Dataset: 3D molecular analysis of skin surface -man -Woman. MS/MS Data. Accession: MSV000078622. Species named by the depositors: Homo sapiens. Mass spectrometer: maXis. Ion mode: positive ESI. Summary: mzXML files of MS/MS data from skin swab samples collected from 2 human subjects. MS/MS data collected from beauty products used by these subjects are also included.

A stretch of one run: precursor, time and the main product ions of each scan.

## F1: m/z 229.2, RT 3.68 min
124.0 310
129.1 364
141.0 310
142.0 203
143.0 175
145.0 331
148.0 250
157.1 304
165.0 216
179.0 175
185.2 310
188.0 405
195.6 344
209.1 108
212.0 250
212.2 297
221.2 310
227.2 54
229.1 263
229.2 999

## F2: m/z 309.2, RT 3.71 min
75.9 165
82.8 76
108.0 93
122.6 169
126.1 152
184.2 169
194.8 155
203.2 175
206.1 413
207.2 205
219.1 165
219.3 119
231.8 126
251.2 387
252.2 109
265.2 112
266.2 40
271.3 106
305.3 56
306.3 96
307.1 172
307.2 79
307.6 152
309.1 79
309.2 999
309.3 89
309.3 46
309.4 46

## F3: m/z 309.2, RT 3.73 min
94.7 69
126.1 246
159.3 127
168.7 86
176.1 25
204.9 113
206.2 183
207.2 136
210.0 94
219.9 113
224.2 116
228.9 105
244.6 39
247.5 44
249.0 75
251.2 379
251.3 30
251.9 33
252.2 100
253.9 42
258.6 58
274.0 111
299.7 147
309.1 105
309.2 999
309.3 36
309.5 28

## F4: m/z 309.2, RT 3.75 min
80.0 225
84.1 165
100.9 99
141.0 192
166.8 170
178.1 192
194.0 159
195.1 143
198.9 285
202.3 198
219.1 187
229.0 66
251.2 252
260.7 236
263.5 154
267.9 258
271.9 126
273.7 230
274.9 192
292.9 269
306.0 132
307.1 291
307.2 225
308.8 99
309.1 307
309.2 165
309.2 999
309.6 55

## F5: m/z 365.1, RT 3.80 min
107.0 180
121.1 131
175.0 64
187.0 135
220.1 169
241.5 180
275.1 124
276.9 105
305.2 146
306.9 150
314.2 173
330.9 169
331.9 161
341.2 86
349.2 109
365.1 999
365.2 150
365.2 34

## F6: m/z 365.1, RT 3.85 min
90.9 79
145.6 74
173.3 60
183.1 41
189.2 74
231.3 71
238.3 62
245.0 58
249.9 49
252.2 64
282.4 74
283.1 51
286.3 76
292.8 56
298.5 60
299.6 71
305.4 69
306.9 71
307.1 49
320.1 69
334.0 58
334.1 74
336.9 72
342.8 53
343.2 74
359.8 53
362.7 51
365.1 999

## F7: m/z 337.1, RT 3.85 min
83.9 116
93.1 125
96.0 36
108.5 60
143.2 145
153.4 67
178.9 110
198.3 103
256.9 69
266.6 80
273.1 56
279.5 87
295.0 42
295.1 22
295.3 40
295.4 80
297.1 34
297.5 54
306.5 45
306.5 27
314.9 58
330.6 87
335.2 132
336.9 27
337.1 999
337.3 27
337.3 29
337.5 65

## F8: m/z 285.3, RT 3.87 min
91.4 282
142.1 77
143.1 243
155.2 263
168.9 282
176.9 275
182.4 211
184.2 999
185.2 263
194.2 243
200.2 371
219.5 154
232.9 243
244.7 275
244.9 359
245.0 263
246.1 141
247.5 371
252.2 102
259.1 205
263.0 218
264.6 295
267.2 256
283.2 166
283.2 230
283.3 237
285.1 211
285.3 929

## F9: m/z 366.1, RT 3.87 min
157.3 358
215.3 492
246.4 909
305.2 507
321.0 581
366.1 999

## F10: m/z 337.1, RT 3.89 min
103.9 103
132.1 92
149.4 96
151.1 70
158.9 77
159.0 74
160.2 66
167.1 48
181.1 120
191.0 81
206.4 83
207.2 77
226.2 85
229.5 96
247.2 70
274.9 55
275.9 83
289.0 55
298.9 77
313.0 72
313.2 57
322.9 101
325.8 85
335.2 68
336.9 81
337.1 999
337.2 59
337.3 72

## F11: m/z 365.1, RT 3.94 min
150.9 144
174.9 114
190.0 140
191.7 124
202.6 200
233.4 204
239.1 84
239.3 80
250.9 140
266.9 160
268.9 164
269.5 60
273.7 140
280.2 37
289.9 124
297.0 114
307.1 137
324.9 114
341.5 150
362.3 40
363.2 177
364.8 57
365.1 999
365.4 77
365.5 37

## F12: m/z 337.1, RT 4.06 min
91.0 63
100.7 96
151.1 75
152.3 110
184.2 129
196.0 119
205.1 49
211.0 101
214.1 70
219.1 68
235.9 105
253.1 70
254.1 138
257.7 54
267.5 70
268.9 56
277.0 89
278.2 133
279.0 91
295.0 98
331.2 84
333.9 80
335.2 75
335.2 129
335.5 103
337.0 82
337.1 999
337.2 215

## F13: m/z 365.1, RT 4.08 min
147.5 118
154.1 42
156.7 86
166.0 72
172.3 39
177.1 86
215.0 90
228.0 111
233.1 72
238.1 49
239.1 37
243.1 111
253.9 83
265.5 106
270.6 102
283.6 123
286.6 95
296.9 83
324.2 86
334.6 118
341.1 99
342.2 65
357.8 102
362.6 111
364.9 65
365.1 999
365.2 88
365.2 42

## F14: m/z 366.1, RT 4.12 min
108.0 737
127.9 508
131.0 999
147.6 737
162.5 196
167.9 344
170.8 786
245.9 819
282.9 786
283.1 704
305.2 508
340.2 475
364.2 590
366.1 426
366.1 655
366.3 213

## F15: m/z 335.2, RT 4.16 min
99.7 508
185.1 852
189.1 786
195.1 753
214.9 966
225.1 246
252.9 966
262.0 622
270.0 999
283.1 639
289.1 622
289.5 639
294.3 770
297.1 737
303.7 295
304.0 704
318.1 753
327.8 835
333.1 475
335.2 655
335.4 344

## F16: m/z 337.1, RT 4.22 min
172.0 86
186.8 73
197.1 58
205.2 77
212.0 77
220.4 34
231.0 86
237.9 114
238.0 84
249.9 22
251.1 24
257.6 58
262.9 77
269.1 54
277.2 58
296.2 73
313.2 64
319.0 60
319.3 56
335.1 92
335.2 80
337.0 49
337.1 999
337.2 28
337.4 22

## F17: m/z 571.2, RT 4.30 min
75.6 113
79.7 125
84.7 47
108.9 59
145.1 136
200.8 169
233.6 107
256.6 65
257.0 24
262.1 77
297.1 290
297.1 92
297.2 18
299.1 101
308.9 107
366.8 104
433.1 92
443.1 157
529.2 175
532.0 98
565.1 89
568.2 80
569.1 148
571.2 999

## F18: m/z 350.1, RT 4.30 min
111.0 197
169.2 137
171.2 133
183.1 664
201.1 151
218.0 197
240.0 179
256.3 165
261.4 124
280.7 202
291.1 536
292.1 202
293.0 183
294.1 137
307.0 142
308.0 151
309.1 999
309.6 229
310.1 160
327.1 674
328.1 312
329.0 202
329.1 147
343.0 133
345.1 165
345.1 174
346.1 128
350.1 170

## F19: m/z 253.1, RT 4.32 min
102.3 268
103.4 268
127.1 999
129.0 228
137.2 197
167.0 322
241.0 322

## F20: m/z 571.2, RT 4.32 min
109.4 139
141.8 118
161.4 214
176.5 251
183.1 144
202.3 139
266.8 128
268.8 96
275.2 150
297.1 828
298.9 134
299.1 53
299.6 91
300.1 59
301.0 91
313.1 182
320.2 176
321.1 230
340.2 91
445.1 144
468.8 182
565.1 155
568.1 166
569.1 102
571.2 999

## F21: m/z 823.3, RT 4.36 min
123.2 232
198.0 194
235.6 167
263.3 205
277.0 227
295.2 135
297.1 999
298.1 254
338.1 103
410.2 178
419.2 238
465.2 194
495.2 151
549.2 173
566.1 119
568.1 205
569.1 124
571.2 654
572.2 519
573.2 205
574.2 113
574.3 124
575.1 135
591.5 135
701.2 157
755.7 200
823.2 135
823.3 108

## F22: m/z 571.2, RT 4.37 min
132.6 81
297.1 553
297.2 135
299.1 159
327.2 92
403.1 149
407.0 174
425.1 128
503.0 106
565.1 110
569.1 103
571.2 999
571.2 53
571.5 42

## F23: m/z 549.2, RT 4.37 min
183.1 74
201.0 165
243.9 174
277.1 61
295.1 143
297.1 999
297.3 82
297.8 35
298.1 52
299.1 82
300.4 113
302.9 161
321.2 265
338.1 182
357.0 117
379.2 191
469.1 156
507.1 178
518.0 230
518.1 65
547.2 104
549.3 169

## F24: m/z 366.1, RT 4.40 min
90.1 547
92.8 698
94.4 287
115.3 219
146.9 493
180.6 534
181.9 629
210.4 657
264.3 999
282.0 192
297.1 684
299.3 547
323.2 479
348.1 205
349.0 575
355.2 438
366.1 616
366.2 315
366.4 274

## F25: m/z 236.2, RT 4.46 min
79.5 784
91.1 661
95.1 707
132.5 584
137.7 277
170.0 569
206.6 492
219.0 538
219.0 292
219.0 461
219.3 399
219.6 430
227.6 523
230.0 784
236.1 999
236.2 768

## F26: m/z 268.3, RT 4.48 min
137.1 245
139.0 203
151.3 47
155.2 224
157.0 52
157.1 146
175.0 177
192.0 166
207.2 234
224.2 208
229.2 239
231.0 281
233.3 166
246.1 182
251.1 213
266.2 999
268.2 161
268.2 182

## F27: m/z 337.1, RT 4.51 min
87.3 194
225.9 204
297.1 194
331.9 138
332.9 148
333.5 138
335.3 138
336.9 163
337.1 999
337.5 66

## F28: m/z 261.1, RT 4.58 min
87.6 226
98.9 260
104.0 274
126.0 308
136.1 226
193.0 253
202.6 376
204.9 157
215.5 308
218.0 280
222.4 274
242.9 274
259.1 814
259.1 253
261.1 171
261.1 335
261.1 999

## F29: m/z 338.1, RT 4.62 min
137.0 793
159.1 586
159.3 930
181.7 121
206.5 637
211.0 861
240.7 603
256.0 827
289.7 879
295.2 637
297.1 465
297.2 293
309.0 689
309.2 551
316.1 207
335.2 362
336.2 741
338.1 999
338.2 620
338.2 827
338.3 482

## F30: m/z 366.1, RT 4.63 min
91.2 999
92.4 129
145.6 629
215.9 759
249.2 592
252.2 351
255.2 592
256.1 536
278.9 777
293.6 555
300.4 888
302.6 462
307.0 277
323.0 536
341.2 795
345.7 259
349.2 777
362.9 407
366.1 703
366.1 536

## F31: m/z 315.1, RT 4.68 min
84.4 266
105.0 395
140.6 306
146.6 338
149.1 999
203.0 234
203.1 314
212.2 346
213.2 274
216.3 48
255.2 185
269.9 322
279.2 193
296.0 266
315.1 234
315.2 258
315.3 330

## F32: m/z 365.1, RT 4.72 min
155.6 173
156.9 140
167.6 154
197.1 229
215.1 177
227.0 121
235.9 191
237.2 177
242.9 196
259.1 173
260.9 135
270.1 140
277.4 215
281.9 247
286.1 313
294.9 159
301.0 224
302.1 224
312.5 177
314.9 182
317.2 126
344.1 229
349.7 163
362.0 215
363.1 159
363.3 140
365.1 999
365.2 196

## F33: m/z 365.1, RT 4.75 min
105.8 95
156.9 61
173.7 61
174.0 119
226.5 82
226.9 85
227.8 80
237.1 92
253.1 97
254.7 109
266.3 138
292.1 129
293.4 19
305.1 36
316.9 107
324.0 109
324.9 85
341.2 63
362.0 46
363.2 39
364.8 116
365.1 97
365.1 999
365.2 41
365.2 107

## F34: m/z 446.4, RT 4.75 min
85.0 35
118.8 247
186.6 217
236.1 212
311.1 65
333.2 253
337.1 217
338.9 165
339.7 94
387.9 259
388.5 300
401.4 206
401.9 106
412.3 182
425.9 129
426.8 112
430.3 159
444.3 141
446.4 200
446.4 999

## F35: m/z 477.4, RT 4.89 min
84.6 140
128.0 179
129.0 227
130.6 175
181.9 65
193.6 35
198.4 122
235.1 118
246.8 175
250.2 999
251.2 266
251.5 61
263.1 170
357.9 192
365.1 153
366.1 161
371.3 144
392.0 131
395.1 144
417.9 83
433.5 179
439.8 170
474.4 100

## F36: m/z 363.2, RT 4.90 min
123.6 696
145.1 484
147.6 454
198.0 303
224.9 439
227.0 575
227.2 515
250.2 999
251.1 394
251.2 696
256.0 605
269.1 515
272.0 590
282.9 454
295.1 348
323.2 272
337.9 454
347.7 272
358.7 257
363.0 333
363.1 363
363.5 212

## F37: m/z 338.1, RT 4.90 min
81.8 407
114.7 382
128.1 333
203.2 444
218.3 505
275.9 494
279.2 494
282.0 358
292.1 382
293.9 382
296.2 358
318.4 173
333.6 296
338.1 494
338.1 999
338.2 370

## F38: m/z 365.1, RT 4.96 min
83.6 123
98.9 91
136.6 73
137.1 67
144.0 54
159.0 85
189.8 36
195.1 135
226.9 32
231.8 59
243.1 69
252.1 91
253.1 81
255.1 63
279.1 83
284.3 26
299.2 59
305.3 32
318.9 52
324.9 73
345.2 69
349.7 50
363.2 73
365.1 999
365.2 79
365.3 59

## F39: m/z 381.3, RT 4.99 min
75.0 135
118.6 110
177.5 67
196.3 131
240.2 228
240.2 177
277.1 139
297.2 177
311.0 152
311.5 135
345.0 42
355.8 181
360.3 207
371.1 148
375.1 177
381.1 198
381.2 999
381.3 131

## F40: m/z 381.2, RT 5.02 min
78.2 233
134.9 280
137.0 137
148.5 243
240.2 143
255.9 74
323.2 95
324.3 275
325.1 180
341.1 132
381.1 90
381.2 999

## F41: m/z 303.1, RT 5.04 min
85.9 53
88.0 66
89.9 144
97.6 150
114.7 125
148.9 72
149.0 999
150.0 113
151.0 81
155.1 169
174.2 100
226.2 103
242.2 138
260.1 110
301.3 106
303.1 138
303.2 135

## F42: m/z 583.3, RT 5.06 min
96.3 68
103.1 73
128.0 66
130.0 99
149.0 628
151.1 42
167.0 101
211.1 117
260.1 137
267.1 62
275.0 73
302.2 104
302.4 66
303.1 999
303.3 40
303.8 53
304.1 110
304.7 44
305.1 130
319.4 37
325.1 93
429.1 68
431.1 68
432.2 33
439.1 64
495.9 60
547.4 73
564.3 99

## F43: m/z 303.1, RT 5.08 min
110.4 101
116.8 178
134.6 114
149.0 999
150.0 143
150.1 54
151.0 133
151.0 95
152.0 117
240.2 162
303.1 124
303.2 82

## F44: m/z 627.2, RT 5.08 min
159.0 119
159.0 114
186.9 114
195.3 114
242.6 181
259.0 108
322.2 81
325.1 125
325.1 181
325.1 146
325.7 27
326.1 89
326.4 30
327.1 73
334.8 111
449.1 54
454.1 125
467.1 127
585.2 87
605.2 84
621.2 100
624.4 46
625.3 87
627.2 999
627.4 89

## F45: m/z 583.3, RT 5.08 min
87.6 91
88.3 108
94.5 82
149.0 199
178.1 57
183.1 95
214.2 71
285.9 91
291.0 113
296.2 77
300.5 40
300.8 57
303.1 999
303.5 55
303.7 35
304.1 354
305.1 124
305.6 35
306.3 69
328.1 80
361.2 62
431.1 86
447.1 69
541.0 75
541.2 46

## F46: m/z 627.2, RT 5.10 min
165.5 107
206.4 142
259.0 156
261.8 124
306.7 110
325.1 522
325.2 64
325.9 96
326.1 146
327.1 139
347.2 135
365.1 114
366.2 135
409.2 92
473.1 132
498.0 110
504.6 114
506.9 46
507.3 36
540.0 121
611.1 156
621.2 128
623.0 75
625.2 146
626.9 103
627.2 999
627.5 139
627.5 82

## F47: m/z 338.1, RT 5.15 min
126.1 684
161.4 544
162.7 596
189.6 649
191.6 999
227.0 561
253.2 684
292.9 684
293.2 368
298.1 666
336.1 561
336.4 877
338.1 789

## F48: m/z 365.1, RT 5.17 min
76.9 189
99.0 122
128.4 219
134.0 199
139.6 127
155.1 138
189.1 290
209.6 199
226.9 229
235.3 250
245.2 173
249.2 235
250.9 127
252.1 92
300.9 117
303.0 199
329.2 163
355.4 163
361.4 71
365.1 999
365.3 336
365.4 87

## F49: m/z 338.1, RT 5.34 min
109.4 356
135.3 254
159.0 398
161.2 516
165.5 330
166.1 135
168.7 440
186.9 262
200.4 381
209.0 313
212.9 373
219.6 161
264.4 440
265.1 203
292.9 229
295.1 373
295.2 161
298.2 313
304.0 144
319.4 330
336.4 356
338.1 999
338.3 635
338.5 110

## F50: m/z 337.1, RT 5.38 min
90.2 166
130.2 36
131.7 33
167.7 120
223.1 127
236.0 127
279.2 78
281.0 68
282.1 185
283.9 160
288.9 153
293.2 91
320.9 137
335.3 72
336.9 179
337.1 143
337.1 999

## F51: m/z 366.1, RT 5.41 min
80.5 175
113.1 288
145.1 243
151.8 56
173.0 220
191.9 107
194.9 299
213.5 158
228.0 209
239.5 231
266.9 209
271.1 231
287.7 282
299.1 79
301.9 158
303.2 90
304.3 62
307.6 288
314.4 322
317.6 237
325.1 152
325.1 220
347.1 209
364.1 152
364.3 248
364.4 198
366.1 999
366.2 147
